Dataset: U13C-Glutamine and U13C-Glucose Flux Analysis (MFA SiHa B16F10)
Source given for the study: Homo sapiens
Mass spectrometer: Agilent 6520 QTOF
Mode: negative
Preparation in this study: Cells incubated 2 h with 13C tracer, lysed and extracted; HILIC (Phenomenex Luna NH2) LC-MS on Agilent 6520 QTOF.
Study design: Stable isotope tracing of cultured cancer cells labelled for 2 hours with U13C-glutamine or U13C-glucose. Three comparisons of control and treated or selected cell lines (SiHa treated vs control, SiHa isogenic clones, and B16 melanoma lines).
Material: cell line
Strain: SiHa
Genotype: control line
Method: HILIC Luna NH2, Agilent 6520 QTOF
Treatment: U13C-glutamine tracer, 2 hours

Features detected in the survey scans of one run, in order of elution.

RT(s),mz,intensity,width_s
216,509.313,2.6e3,20
216,496.278,1.8e3,21
216,642.484,1.3e3,28
216,733.508,1.1e3,19
216,769.518,1.1e3,10
216,170.078,1.1e3,80
216,291.102,1.1e3,12
216,309.106,1.0e3,7
217,311.293,3.1e3,23
217,95.014,2.6e3,98
217,343.161,1.5e3,10
217,121.034,1.4e3,12
217,483.289,1.1e3,6
217,308.187,1.1e3,15
217,638.449,1.1e3,26
217,279.100,1.0e3,7
218,309.279,2.4e3,20
218,341.123,1.6e3,8
218,195.068,1.5e3,18
218,302.218,1.1e3,25
219,790.538,2.4e3,28
219,496.342,1.5e3,13
220,819.630,1.6e3,18
220,365.340,1.1e3,22
221,859.614,2.6e3,22
221,800.546,2.1e3,33
221,465.163,1.5e3,6
221,228.065,1.4e3,35
221,171.102,1.1e3,23
222,495.344,2.7e3,23
222,380.257,1.9e3,6
222,230.998,1.8e3,18
222,819.618,1.4e3,11
222,791.534,1.1e3,29
223,818.637,2.6e3,17
223,267.232,2.4e3,23
223,210.078,1.4e3,7
223,751.526,1.2e3,19
223,247.054,1.1e3,6
224,468.318,1.7e3,23
224,377.236,1.6e3,9
224,339.325,1.2e3,25
225,845.598,1.6e3,24
225,459.290,1.1e3,18
225,286.100,1.0e3,8
227,277.074,2.1e3,16
227,163.062,1.8e3,9
227,686.475,1.6e3,24
227,421.233,1.3e3,16
227,121.033,1.2e3,24
227,277.217,1.1e3,12
227,241.070,1.1e3,12
227,258.243,1.1e3,11
228,271.228,2.4e3,24
228,477.306,1.6e3,29
228,280.237,1.5e3,15
228,241.074,1.2e3,28
228,801.550,1.2e3,38
229,352.223,2.3e3,23
229,275.104,1.1e3,27
229,910.623,1.1e3,13
230,734.528,1.6e3,29
230,481.311,1.6e3,22
230,850.561,1.5e3,30
231,548.173,3.2e3,98
231,736.500,3.1e3,31
231,449.287,1.5e3,5
231,251.202,1.4e3,17
231,272.104,1.2e3,15
232,277.080,2.5e3,17
232,240.075,1.9e3,61
232,509.294,1.6e3,26
232,258.242,1.2e3,6
232,353.216,1.2e3,19
233,814.556,2.3e3,34
233,750.527,2.0e3,27
233,433.282,1.3e3,24
233,698.555,1.2e3,22
233,407.270,1.0e3,10
233,351.130,1.0e3,14
234,343.167,2.3e3,32
234,764.533,1.5e3,15
234,421.224,1.3e3,24
234,841.544,1.2e3,21
234,360.011,1.1e3,42
235,228.205,2.5e3,28
235,555.270,2.1e3,36
235,162.048,1.3e3,69
235,226.018,1.3e3,7
235,407.263,1.2e3,16
236,299.146,3.1e3,50
236,401.129,2.7e3,94
236,90.029,2.0e3,50
237,556.171,3.3e3,102
237,277.073,2.6e3,12
237,152.041,1.2e3,34
238,558.181,2.2e3,42
238,163.060,1.9e3,39
238,556.274,1.1e3,21
238,229.145,1.0e3,32
239,205.052,1.6e3,91
240,447.134,2.5e3,28
240,559.186,2.3e3,40
240,355.051,1.5e3,9
240,203.000,1.3e3,24
240,318.110,1.2e3,14
240,286.108,1.2e3,28
240,89.111,1.1e3,45
241,277.133,1.5e3,14
241,734.535,1.4e3,9
241,307.080,1.2e3,8
242,183.076,2.8e3,64
242,549.180,2.3e3,85
242,866.565,1.3e3,40
242,275.107,1.2e3,46
242,826.558,1.0e3,37
242,694.480,1.0e3,29
243,465.164,1.9e3,18
243,114.029,1.9e3,66
243,865.574,1.8e3,47
243,187.037,1.3e3,7
243,228.065,1.2e3,16
243,214.049,1.1e3,21
243,284.169,1.1e3,15
243,355.124,1.1e3,7
244,449.278,2.3e3,29
244,249.077,1.9e3,69
246,761.566,2.3e3,11
246,867.543,1.4e3,26
246,226.070,1.2e3,10
246,280.980,1.2e3,55
246,389.310,1.1e3,14
247,157.036,2.8e3,46
247,855.504,2.3e3,23
247,225.187,1.2e3,14
247,309.103,1.2e3,20
247,935.636,1.1e3,30
248,270.215,2.4e3,29
248,243.076,1.0e3,6
249,546.172,3.2e3,99
249,831.502,2.7e3,22
249,213.186,2.3e3,29
249,895.579,1.4e3,20
249,218.043,1.2e3,18
249,806.487,1.1e3,21
250,819.521,1.4e3,20
252,277.018,2.8e3,22
252,845.540,1.6e3,6
252,802.559,1.3e3,69
252,414.139,1.2e3,31
252,844.544,1.1e3,22
253,869.551,3.2e3,24
253,789.537,1.3e3,26
254,299.257,2.8e3,34
254,805.489,2.2e3,23
255,623.415,2.4e3,27
255,120.038,2.4e3,74
255,270.150,1.7e3,42
255,388.189,1.6e3,44
255,897.555,1.6e3,11
255,424.201,1.2e3,35
255,413.128,1.1e3,15
256,185.154,1.6e3,9
256,355.121,1.4e3,12
256,317.118,1.2e3,15
257,151.042,3.0e3,22
257,843.538,1.7e3,26
257,317.124,1.2e3,26
258,356.168,2.3e3,52
258,789.527,1.5e3,16
258,536.180,1.2e3,21
258,438.184,1.1e3,13
259,136.017,2.8e3,23
259,358.136,2.0e3,24
259,482.292,1.8e3,30
259,286.048,1.2e3,26
259,845.546,1.1e3,12
260,87.010,1.6e3,63
260,624.417,1.1e3,27
260,291.098,1.1e3,41
260,810.518,1.1e3,28
261,471.081,1.2e3,33
261,890.588,1.1e3,8
262,247.056,1.2e3,21
263,821.526,3.3e3,22
263,822.541,1.8e3,20
263,146.081,1.3e3,47
263,900.568,1.1e3,27
263,355.126,1.0e3,21
263,244.139,1.0e3,15
264,329.147,1.6e3,7
264,765.544,1.2e3,26
265,357.146,2.1e3,35
266,389.309,1.6e3,7
266,121.032,1.0e3,54
267,899.566,1.5e3,30
267,243.073,1.3e3,9
268,289.059,2.4e3,70
268,214.050,1.2e3,40
269,295.138,1.3e3,16
